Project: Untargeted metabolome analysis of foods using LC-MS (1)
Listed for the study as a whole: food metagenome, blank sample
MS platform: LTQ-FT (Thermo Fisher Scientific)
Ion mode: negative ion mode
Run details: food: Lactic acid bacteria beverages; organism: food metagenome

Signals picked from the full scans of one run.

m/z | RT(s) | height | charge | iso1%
471.126 | 933 | 4.1e3 | - | -
1151.375 | 936 | 1.2e4 | - | -
394.596 | 936 | 7.3e3 | - | -
502.212 | 936 | 6.3e3 | - | -
460.362 | 936 | 5.7e3 | - | -
380.086 | 936 | 5.5e3 | - | -
789.187 | 938 | 1.2e4 | - | -
533.192 | 938 | 8.3e3 | - | -
920.716 | 938 | 6.7e3 | - | -
387.107 | 938 | 4.4e3 | - | -
690.538 | 940 | 1.6e4 | - | -
613.813 | 940 | 1.6e4 | - | -
424.954 | 940 | 8.0e3 | - | -
1198.383 | 942 | 1.8e4 | 1 | 38
485.060 | 942 | 1.3e4 | - | -
683.211 | 942 | 6.0e3 | - | -
531.065 | 942 | 4.2e3 | - | -
1152.378 | 944 | 6.7e3 | - | -
575.093 | 944 | 5.6e3 | - | -
441.034 | 944 | 5.3e3 | - | -
789.176 | 945 | 1.1e4 | - | -
552.431 | 945 | 9.2e3 | - | -
633.188 | 945 | 6.6e3 | - | -
394.593 | 948 | 8.0e3 | - | -
1104.839 | 948 | 6.2e3 | - | -
920.704 | 948 | 6.1e3 | - | -
460.356 | 948 | 4.8e3 | - | -
719.184 | 948 | 4.1e3 | - | -
897.213 | 950 | 4.6e3 | - | -
424.957 | 953 | 7.7e3 | - | -
341.104 | 953 | 6.9e3 | - | -
502.214 | 953 | 6.2e3 | - | -
368.296 | 953 | 3.8e3 | - | -
1026.345 | 953 | 3.6e3 | - | -
309.083 | 955 | 1.3e4 | - | -
690.517 | 955 | 7.9e3 | - | -
555.097 | 955 | 4.6e3 | - | -
815.256 | 955 | 4.6e3 | - | -
613.832 | 955 | 4.6e3 | - | -
431.131 | 957 | 1.1e4 | 1 | 23
323.098 | 957 | 4.8e3 | - | -
613.818 | 959 | 1.6e4 | - | -
552.435 | 959 | 9.7e3 | - | -
424.950 | 959 | 8.4e3 | - | -
394.602 | 959 | 7.5e3 | - | -
560.183 | 962 | 6.2e3 | - | -
613.777 | 964 | 7.3e3 | - | -
719.182 | 964 | 4.0e3 | - | -
1110.496 | 964 | 3.8e3 | - | -
498.129 | 970 | 4.0e3 | - | -
221.066 | 971 | 3.8e3 | - | -
789.175 | 974 | 9.9e3 | - | -
690.559 | 976 | 1.4e4 | - | -
613.832 | 976 | 1.3e4 | - | -
789.211 | 976 | 9.6e3 | - | -
552.449 | 976 | 8.6e3 | - | -
359.119 | 976 | 7.2e3 | - | -
305.088 | 976 | 3.8e3 | - | -
1313.426 | 976 | 3.6e3 | - | -
387.107 | 979 | 6.1e3 | - | -
690.522 | 981 | 1.3e4 | - | -
552.420 | 981 | 9.5e3 | - | -
424.943 | 981 | 7.6e3 | - | -
502.204 | 981 | 5.3e3 | - | -
520.969 | 981 | 3.8e3 | - | -
1359.433 | 983 | 6.3e3 | 1 | 54
613.771 | 983 | 4.3e3 | - | -
215.033 | 983 | 4.2e3 | - | -
418.128 | 983 | 3.6e3 | - | -
394.596 | 986 | 8.1e3 | - | -
207.051 | 986 | 5.9e3 | - | -
323.098 | 986 | 5.2e3 | - | -
561.098 | 988 | 5.1e3 | - | -
180.060 | 988 | 3.8e3 | - | -
690.554 | 990 | 1.1e4 | - | -
613.826 | 990 | 1.0e4 | - | -
394.605 | 990 | 5.3e3 | - | -
424.958 | 990 | 4.2e3 | - | -
404.104 | 992 | 1.0e4 | - | -
1061.319 | 992 | 9.3e3 | - | -
711.220 | 992 | 7.9e3 | - | -
789.204 | 992 | 7.9e3 | - | -
1381.071 | 992 | 7.2e3 | - | -
394.610 | 992 | 6.1e3 | - | -
424.966 | 992 | 5.9e3 | - | -
552.440 | 994 | 7.5e3 | - | -
729.203 | 996 | 5.0e3 | - | -
305.088 | 998 | 3.9e3 | - | -
690.511 | 1000 | 1.1e4 | - | -
424.934 | 1000 | 6.5e3 | - | -
394.581 | 1000 | 6.3e3 | - | -
207.051 | 1000 | 5.5e3 | - | -
498.129 | 1000 | 4.1e3 | - | -
225.059 | 1000 | 3.7e3 | - | -
221.066 | 1005 | 4.3e3 | - | -
1104.843 | 1007 | 4.9e3 | - | -
215.033 | 1014 | 4.0e3 | - | -
613.780 | 1016 | 1.2e4 | - | -
341.104 | 1016 | 6.4e3 | - | -
394.576 | 1016 | 5.2e3 | - | -
380.086 | 1016 | 5.0e3 | - | -
613.796 | 1018 | 1.4e4 | - | -
424.937 | 1018 | 7.2e3 | - | -
387.107 | 1018 | 5.3e3 | - | -
394.586 | 1020 | 7.2e3 | - | -
389.120 | 1020 | 5.1e3 | - | -
460.348 | 1022 | 5.0e3 | - | -
613.836 | 1024 | 4.5e3 | - | -
552.421 | 1027 | 8.6e3 | - | -
920.683 | 1027 | 5.8e3 | - | -
502.200 | 1027 | 4.9e3 | - | -
161.045 | 1029 | 8.0e3 | - | -
255.072 | 1029 | 7.3e3 | - | -
394.591 | 1029 | 7.1e3 | - | -
431.147 | 1029 | 4.0e3 | - | -
404.104 | 1032 | 1.2e4 | - | -
613.815 | 1032 | 1.2e4 | - | -
343.113 | 1032 | 7.0e3 | - | -
424.947 | 1032 | 6.8e3 | - | -
207.051 | 1032 | 6.3e3 | - | -
920.711 | 1032 | 4.8e3 | - | -
565.610 | 1032 | 3.7e3 | - | -
341.104 | 1036 | 6.3e3 | - | -
221.067 | 1036 | 5.1e3 | - | -
690.539 | 1039 | 1.3e4 | - | -
387.107 | 1039 | 5.3e3 | - | -
161.045 | 1043 | 9.2e3 | - | -
226.065 | 1043 | 7.8e3 | - | -
207.051 | 1043 | 6.5e3 | - | -
323.098 | 1043 | 6.5e3 | - | -
552.413 | 1047 | 7.0e3 | - | -
424.940 | 1047 | 4.6e3 | - | -
502.194 | 1047 | 3.7e3 | - | -
613.788 | 1049 | 1.1e4 | - | -
305.088 | 1049 | 4.3e3 | - | -
552.442 | 1051 | 5.2e3 | - | -
1104.850 | 1056 | 5.0e3 | - | -
359.119 | 1059 | 7.4e3 | - | -
424.952 | 1059 | 6.7e3 | - | -
394.598 | 1059 | 6.3e3 | - | -
221.067 | 1059 | 4.8e3 | - | -
1062.322 | 1059 | 4.8e3 | - | -
341.104 | 1064 | 6.0e3 | - | -
378.089 | 1065 | 1.4e4 | - | -
613.824 | 1067 | 9.2e3 | - | -
935.309 | 1069 | 8.5e3 | 1 | 47
207.051 | 1071 | 5.5e3 | - | -
343.113 | 1074 | 6.7e3 | - | -
920.715 | 1074 | 5.3e3 | - | -
690.568 | 1074 | 4.4e3 | - | -
613.805 | 1076 | 1.4e4 | - | -
440.089 | 1076 | 8.7e3 | - | -
394.591 | 1076 | 7.5e3 | - | -
721.210 | 1076 | 4.5e3 | - | -
263.077 | 1076 | 3.5e3 | - | -
1381.043 | 1079 | 7.2e3 | - | -
431.131 | 1079 | 6.9e3 | 1 | 26
1110.496 | 1079 | 3.6e3 | - | -
613.831 | 1081 | 1.2e4 | - | -
552.450 | 1081 | 8.4e3 | - | -
424.962 | 1081 | 5.5e3 | - | -
502.228 | 1081 | 4.6e3 | - | -
424.969 | 1081 | 3.7e3 | - | -
439.076 | 1083 | 1.2e4 | - | -
341.104 | 1083 | 6.4e3 | - | -
207.051 | 1083 | 6.2e3 | - | -
281.088 | 1086 | 1.1e4 | - | -
394.606 | 1086 | 4.2e3 | - | -
221.066 | 1088 | 6.1e3 | - | -
267.072 | 1088 | 6.1e3 | - | -
215.033 | 1088 | 3.8e3 | - | -
180.059 | 1090 | 4.2e3 | - | -
259.082 | 1090 | 3.6e3 | - | -
903.769 | 1090 | 3.5e3 | - | -
613.803 | 1092 | 1.1e4 | - | -
323.098 | 1092 | 8.3e3 | - | -
613.789 | 1092 | 7.1e3 | - | -
424.944 | 1092 | 7.0e3 | - | -
255.072 | 1092 | 5.9e3 | - | -
732.238 | 1092 | 4.8e3 | - | -
424.937 | 1092 | 4.0e3 | - | -
277.093 | 1092 | 3.8e3 | - | -
507.139 | 1094 | 1.8e4 | 1 | 15
460.356 | 1094 | 5.1e3 | - | -
221.067 | 1096 | 5.4e3 | - | -
387.107 | 1096 | 5.4e3 | - | -
690.527 | 1099 | 1.2e4 | - | -
552.428 | 1099 | 8.4e3 | - | -
341.104 | 1101 | 5.7e3 | - | -
394.597 | 1103 | 5.8e3 | - | -
415.109 | 1103 | 4.8e3 | - | -
690.518 | 1106 | 8.4e3 | - | -
439.076 | 1108 | 1.0e4 | - | -
789.186 | 1108 | 9.3e3 | - | -
431.104 | 1108 | 5.3e3 | 1 | 23
387.107 | 1108 | 4.8e3 | - | -
424.953 | 1111 | 7.0e3 | - | -
550.170 | 1111 | 6.9e3 | - | -
458.151 | 1111 | 5.7e3 | - | -
502.214 | 1111 | 5.0e3 | - | -
460.366 | 1111 | 4.7e3 | - | -
460.349 | 1113 | 4.8e3 | - | -
518.173 | 1115 | 1.4e4 | - | -
789.173 | 1115 | 9.4e3 | - | -
552.429 | 1115 | 8.0e3 | - | -
161.045 | 1115 | 6.8e3 | - | -
1078.253 | 1117 | 2.0e4 | 1 | 42
575.086 | 1117 | 1.5e4 | - | -
440.026 | 1117 | 1.5e4 | 1 | 41
590.230 | 1117 | 9.2e3 | - | -
531.065 | 1117 | 8.7e3 | - | -
634.256 | 1117 | 8.7e3 | - | -
431.131 | 1117 | 7.6e3 | - | -
898.188 | 1117 | 5.1e3 | - | -
502.219 | 1117 | 3.8e3 | - | -
321.999 | 1118 | 2.2e4 | - | -
412.031 | 1118 | 2.1e4 | - | -
231.968 | 1118 | 1.6e4 | - | -
690.539 | 1118 | 1.2e4 | - | -
424.957 | 1118 | 6.0e3 | - | -
755.246 | 1118 | 4.6e3 | - | -
423.995 | 1118 | 4.4e3 | - | -
552.448 | 1118 | 3.7e3 | - | -
251.077 | 1121 | 1.2e4 | - | -
325.114 | 1121 | 9.8e3 | - | -
413.130 | 1121 | 9.3e3 | - | -
584.052 | 1121 | 7.0e3 | - | -
674.215 | 1121 | 6.7e3 | - | -
297.083 | 1121 | 5.8e3 | - | -
632.204 | 1121 | 5.8e3 | - | -
367.124 | 1121 | 5.4e3 | - | -
789.207 | 1121 | 4.0e3 | - | -
628.993 | 1123 | 2.5e4 | - | -
613.814 | 1123 | 1.2e4 | - | -
452.141 | 1123 | 1.2e4 | - | -
421.003 | 1123 | 1.1e4 | - | -
407.004 | 1123 | 1.0e4 | - | -
311.098 | 1123 | 1.0e4 | - | -
613.020 | 1123 | 9.1e3 | - | -
552.436 | 1123 | 8.4e3 | - | -
794.256 | 1123 | 7.5e3 | 1 | 42
515.125 | 1123 | 5.7e3 | - | -
920.710 | 1123 | 4.5e3 | - | -
857.241 | 1123 | 4.4e3 | - | -
659.167 | 1125 | 1.0e4 | - | -
605.158 | 1125 | 8.3e3 | - | -
821.219 | 1125 | 8.0e3 | - | -
677.178 | 1125 | 5.7e3 | - | -
944.377 | 1125 | 5.7e3 | - | -
839.231 | 1125 | 4.4e3 | - | -
405.029 | 1125 | 4.2e3 | - | -
1061.342 | 1127 | 2.1e4 | 1 | 37
695.188 | 1127 | 1.8e4 | 1 | 22
434.130 | 1127 | 1.4e4 | - | -
737.199 | 1127 | 1.1e4 | - | -
641.205 | 1127 | 1.1e4 | - | -
899.251 | 1127 | 9.4e3 | - | -
540.171 | 1127 | 7.6e3 | - | -
473.116 | 1127 | 5.9e3 | - | -
473.151 | 1127 | 5.9e3 | - | -
875.251 | 1127 | 5.5e3 | - | -
1223.394 | 1127 | 4.4e3 | - | -
453.125 | 1127 | 4.0e3 | - | -
489.146 | 1129 | 2.7e4 | 1 | 22
470.151 | 1129 | 2.5e4 | 1 | 20
435.114 | 1129 | 2.2e4 | - | -
305.088 | 1129 | 2.2e4 | - | -
225.061 | 1129 | 2.1e4 | - | -
351.093 | 1129 | 1.8e4 | 1 | 12
502.178 | 1129 | 1.5e4 | - | -
550.026 | 1129 | 1.1e4 | - | -
309.083 | 1129 | 1.0e4 | - | -
1017.315 | 1129 | 9.0e3 | - | -
665.214 | 1129 | 6.8e3 | - | -
619.209 | 1129 | 4.8e3 | - | -
629.193 | 1129 | 4.2e3 | - | -
851.253 | 1129 | 4.1e3 | - | -
812.267 | 1129 | 4.1e3 | - | -
403.064 | 1129 | 3.7e3 | - | -
439.085 | 1132 | 1.8e4 | - | -
557.172 | 1132 | 9.5e3 | - | -
571.092 | 1132 | 6.6e3 | 1 | 24
813.251 | 1132 | 6.0e3 | - | -
460.352 | 1132 | 3.7e3 | - | -
920.687 | 1132 | 3.6e3 | - | -
522.183 | 1134 | 2.2e4 | 1 | 24
864.298 | 1134 | 1.3e4 | 1 | 39
557.094 | 1134 | 5.2e3 | - | -
670.161 | 1137 | 1.4e4 | 1 | 25
508.108 | 1137 | 6.0e3 | - | -
328.045 | 1137 | 5.9e3 | - | -
913.208 | 1137 | 5.2e3 | - | -
601.138 | 1137 | 4.0e3 | - | -
530.173 | 1139 | 8.0e3 | - | -
1012.277 | 1139 | 3.6e3 | - | -
503.162 | 1141 | 2.1e4 | 1 | 22
690.549 | 1141 | 9.5e3 | - | -
467.140 | 1141 | 6.2e3 | 1 | 31
440.089 | 1141 | 4.4e3 | - | -
513.146 | 1143 | 6.4e3 | - | -
460.357 | 1143 | 4.2e3 | - | -
207.051 | 1143 | 3.8e3 | - | -
226.065 | 1143 | 3.5e3 | - | -
455.098 | 1145 | 4.2e3 | - | -
502.206 | 1145 | 4.0e3 | - | -
549.167 | 1147 | 1.5e4 | - | -
871.393 | 1147 | 7.7e3 | 1 | 46
781.201 | 1150 | 1.8e4 | 1 | 31
429.125 | 1150 | 6.3e3 | - | -
267.072 | 1150 | 4.7e3 | - | -
1114.589 | 1150 | 4.7e3 | 1 | 55
690.534 | 1152 | 9.5e3 | - | -
769.298 | 1152 | 6.5e3 | 1 | 45
560.183 | 1152 | 6.3e3 | - | -
431.131 | 1152 | 5.6e3 | - | -
709.341 | 1154 | 8.6e3 | - | -
550.170 | 1154 | 3.7e3 | - | -
891.282 | 1154 | 3.6e3 | 1 | 37
952.535 | 1154 | 3.6e3 | 1 | 48
433.144 | 1157 | 1.1e4 | - | -
447.135 | 1157 | 7.9e3 | - | -
427.183 | 1157 | 7.7e3 | - | -
323.098 | 1157 | 6.3e3 | - | -
454.193 | 1157 | 4.4e3 | - | -
341.104 | 1157 | 4.0e3 | - | -
722.201 | 1157 | 3.8e3 | - | -
485.060 | 1157 | 3.7e3 | - | -
685.230 | 1157 | 3.5e3 | - | -
547.288 | 1159 | 2.0e4 | 1 | 26
889.404 | 1159 | 1.3e4 | 1 | 33
613.820 | 1159 | 8.7e3 | - | -
552.439 | 1159 | 6.1e3 | - | -
394.604 | 1159 | 4.8e3 | - | -
161.045 | 1162 | 6.9e3 | - | -
613.840 | 1162 | 3.8e3 | - | -
615.796 | 1162 | 3.8e3 | - | -
1104.865 | 1162 | 3.5e3 | - | -
721.198 | 1164 | 1.5e4 | - | -
515.102 | 1164 | 5.8e3 | - | -
552.452 | 1164 | 5.4e3 | - | -
598.331 | 1164 | 5.0e3 | - | -
424.963 | 1164 | 4.4e3 | - | -
359.120 | 1164 | 3.6e3 | - | -
342.112 | 1166 | 2.4e4 | - | -
379.082 | 1166 | 2.0e4 | - | -
736.136 | 1166 | 1.5e4 | 1 | 28
720.205 | 1166 | 1.3e4 | - | -
545.130 | 1166 | 4.7e3 | - | -
394.611 | 1166 | 3.8e3 | - | -
387.107 | 1166 | 3.7e3 | - | -
634.256 | 1166 | 3.6e3 | - | -
388.118 | 1168 | 2.8e4 | 1 | 17
417.125 | 1168 | 9.1e3 | - | -
378.089 | 1168 | 8.1e3 | 1 | 23
404.104 | 1168 | 7.6e3 | - | -
161.046 | 1168 | 5.1e3 | - | -
613.810 | 1170 | 6.6e3 | - | -
1061.318 | 1170 | 4.4e3 | 1 | 34
574.084 | 1172 | 8.9e3 | - | -
707.183 | 1172 | 4.9e3 | 1 | 30
552.416 | 1175 | 4.6e3 | - | -
539.161 | 1177 | 5.0e3 | - | -
690.506 | 1180 | 9.2e3 | - | -
613.785 | 1180 | 9.0e3 | - | -
789.146 | 1180 | 7.0e3 | - | -
552.408 | 1180 | 5.9e3 | - | -
495.135 | 1180 | 4.6e3 | - | -
449.130 | 1180 | 4.0e3 | - | -
633.273 | 1182 | 1.9e4 | 1 | 24
609.190 | 1182 | 5.6e3 | - | -
394.580 | 1182 | 4.3e3 | - | -
424.931 | 1182 | 4.3e3 | - | -
460.341 | 1182 | 4.3e3 | - | -
395.119 | 1182 | 4.1e3 | - | -
920.674 | 1182 | 3.9e3 | - | -
218.067 | 1185 | 8.0e3 | - | -
489.146 | 1187 | 8.5e3 | - | -
902.298 | 1190 | 4.9e3 | 1 | 43
218.067 | 1192 | 1.1e4 | - | -
613.807 | 1192 | 7.2e3 | - | -
552.423 | 1192 | 4.6e3 | - | -
874.302 | 1192 | 4.0e3 | 1 | 44
424.942 | 1192 | 3.6e3 | - | -
370.135 | 1194 | 4.8e3 | - | -
190.072 | 1194 | 3.9e3 | - | -
690.518 | 1196 | 7.4e3 | - | -
613.794 | 1196 | 7.1e3 | - | -
789.160 | 1196 | 5.6e3 | - | -
517.141 | 1196 | 4.9e3 | - | -
968.412 | 1201 | 4.5e3 | 1 | 58
417.125 | 1201 | 4.4e3 | - | -
552.430 | 1207 | 4.5e3 | - | -
424.948 | 1207 | 3.5e3 | - | -
1046.466 | 1209 | 6.5e3 | 1 | 45
690.549 | 1212 | 7.2e3 | - | -
613.826 | 1212 | 6.7e3 | - | -
789.195 | 1212 | 5.8e3 | - | -
552.442 | 1212 | 4.2e3 | - | -
424.958 | 1212 | 4.1e3 | - | -
519.241 | 1214 | 1.3e4 | 1 | 24
